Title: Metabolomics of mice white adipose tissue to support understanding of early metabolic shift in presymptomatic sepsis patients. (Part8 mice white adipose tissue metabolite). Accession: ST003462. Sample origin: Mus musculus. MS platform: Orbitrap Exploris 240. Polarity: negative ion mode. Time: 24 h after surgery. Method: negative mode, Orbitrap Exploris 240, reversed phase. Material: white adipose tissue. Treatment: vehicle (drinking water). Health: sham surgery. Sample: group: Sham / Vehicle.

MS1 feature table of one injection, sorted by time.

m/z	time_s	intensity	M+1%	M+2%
189.940	528	6.1e4	-	-
186.934	528	4.8e4	-	-
104.929	528	4.8e4	-	-
833.540	529	1.5e5	-	-
390.907	529	1.4e5	-	-
727.149	529	1.3e5	-	-
751.513	529	1.1e5	-	-
564.197	529	1.0e5	-	-
102.828	529	1.0e5	-	-
495.267	529	9.7e4	-	-
726.151	529	9.1e4	-	-
353.200	529	8.7e4	-	-
687.194	529	8.7e4	-	-
203.074	529	8.7e4	-	-
907.569	529	8.6e4	-	-
669.162	529	8.1e4	-	-
455.313	529	8.1e4	-	-
248.922	529	7.6e4	-	-
569.305	529	7.4e4	-	-
187.098	529	6.8e4	-	-
118.993	529	6.5e4	-	-
231.939	529	6.5e4	-	-
147.942	529	5.2e4	-	-
297.925	529	5.1e4	-	-
677.460	529	1.5e5	-	-
560.182	529	1.5e5	-	-
555.197	529	1.4e5	-	-
715.201	529	1.4e5	-	-
376.891	529	1.3e5	-	-
551.197	529	1.0e5	-	-
692.204	529	9.2e4	-	-
146.966	529	8.5e4	-	-
611.155	529	8.5e4	-	-
656.163	529	7.8e4	-	-
337.205	529	7.6e4	-	-
574.226	529	7.1e4	-	-
442.166	529	6.4e4	-	-
152.978	529	4.4e4	-	-
126.905	529	3.9e4	-	-
131.944	529	3.8e4	-	-
393.250	530	1.2e5	-	-
677.239	530	1.1e5	-	-
647.132	530	1.1e5	-	-
755.180	530	9.4e4	-	-
542.246	530	8.5e4	-	-
185.947	530	8.0e4	-	-
695.211	530	7.2e4	-	-
574.145	530	7.1e4	-	-
217.952	530	7.0e4	-	-
660.166	530	5.1e4	-	-
569.207	531	1.5e5	-	-
455.188	531	1.1e5	-	-
412.192	531	9.6e4	-	-
290.890	531	3.5e4	-	-
75.009	531	3.4e4	-	-
446.162	531	1.2e5	-	-
92.920	531	1.1e5	-	-
445.149	531	1.0e5	-	-
133.906	531	8.4e4	-	-
394.152	532	1.3e5	-	-
377.161	532	1.2e5	-	-
325.907	532	3.7e4	-	-
256.921	532	3.1e4	-	-
738.767	533	4.9e4	-	-
174.926	533	3.0e4	-	-
306.908	533	3.0e4	-	-
324.908	533	3.0e4	-	-
556.720	533	3.5e4	-	-
156.895	533	3.5e4	-	-
130.984	533	3.4e4	-	-
214.880	533	3.4e4	-	-
288.936	534	3.4e4	-	-
327.906	534	2.9e4	-	-
263.866	534	2.9e4	-	-
223.901	535	8.8e4	-	-
251.938	535	2.9e4	-	-
102.957	535	2.8e4	-	-
690.750	535	2.8e4	-	-
339.807	535	5.1e4	-	-
344.864	535	3.3e4	-	-
83.931	535	3.2e4	-	-
133.907	536	1.4e5	-	-
544.997	536	1.4e5	43	25
600.008	536	8.1e4	-	-
519.996	536	5.1e4	-	-
390.872	536	3.6e4	-	-
295.881	536	3.3e4	-	-
403.850	536	3.1e4	-	-
218.952	536	3.0e4	-	-
166.994	536	2.9e4	-	-
530.024	537	8.4e4	-	-
190.933	537	6.0e4	-	-
530.792	537	4.5e4	-	-
489.825	537	3.7e4	-	-
241.914	537	3.7e4	-	-
452.923	537	4.2e4	-	-
216.870	537	3.3e4	-	-
178.904	537	3.2e4	-	-
176.949	537	3.1e4	-	-
221.842	537	3.1e4	-	-
